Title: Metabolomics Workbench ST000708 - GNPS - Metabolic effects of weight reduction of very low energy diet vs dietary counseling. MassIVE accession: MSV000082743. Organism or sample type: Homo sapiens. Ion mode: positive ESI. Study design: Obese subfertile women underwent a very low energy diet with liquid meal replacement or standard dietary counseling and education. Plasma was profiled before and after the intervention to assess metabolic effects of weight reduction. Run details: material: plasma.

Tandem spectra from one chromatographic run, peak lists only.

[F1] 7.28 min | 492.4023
60.078,5 100.110,6 101.114,9 102.128,100 149.023,9 167.034,2 251.043,5 279.162,1 307.112,20 363.178,36 363.196,5 391.283,3 419.229,28 475.291,43 492.398,71

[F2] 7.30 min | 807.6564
227.129,5 418.337,4 579.533,100 602.516,4 602.536,3 624.567,37 666.557,5 666.619,5 720.553,58 746.453,5 748.568,67

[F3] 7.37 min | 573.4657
59.062,26 356.286,6 468.400,3 573.464,100

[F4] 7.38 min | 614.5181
100.113,78 224.957,7 238.964,5 252.987,25 266.992,17 267.006,20 267.020,5 268.975,6 280.944,3 281.015,59 281.040,13 295.032,39 296.998,3 309.049,41 309.081,15 335.192,5 521.263,4 549.317,15 549.347,4 551.305,21 551.331,10 554.472,6 563.346,48 579.370,100 596.397,6 597.405,20 605.326,17

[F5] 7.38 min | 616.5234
60.085,2 100.111,12 101.117,4 102.128,92 175.141,13 268.995,6 283.011,14 297.021,6 337.278,13 481.102,8 498.146,5 551.349,8 553.279,8 557.134,8 557.150,19 557.185,22 565.345,57 581.364,50 581.520,11 599.386,14 616.523,100

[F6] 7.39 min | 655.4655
88.114,1 599.422,4 655.465,100

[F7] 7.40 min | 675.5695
59.063,10 354.990,5 616.176,12 675.575,100

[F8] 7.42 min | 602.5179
88.113,66 529.455,2 602.515,100

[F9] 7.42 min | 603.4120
88.113,100 89.114,36

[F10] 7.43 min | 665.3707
159.081,5 159.096,3 177.093,3 215.086,2 215.143,12 241.065,8 259.073,5 264.269,31 264.300,3 271.207,6 279.110,2 279.126,4 282.286,3 284.295,2 297.121,8 305.030,3 315.138,3 335.178,4 353.188,2 361.097,7 493.199,3 503.300,3 511.199,8 511.217,6 518.541,5 530.514,4 530.534,6 541.326,2 548.539,86 549.262,4 566.549,19 567.263,75 605.316,36 623.325,64 630.537,7 665.374,100

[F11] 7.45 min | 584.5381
265.251,1 285.242,33 311.257,31 313.273,34 339.289,35 549.488,100 567.499,9

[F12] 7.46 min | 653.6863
88.113,100 264.270,14 282.282,1 530.515,5 548.544,38 566.545,10 566.573,4 588.537,3
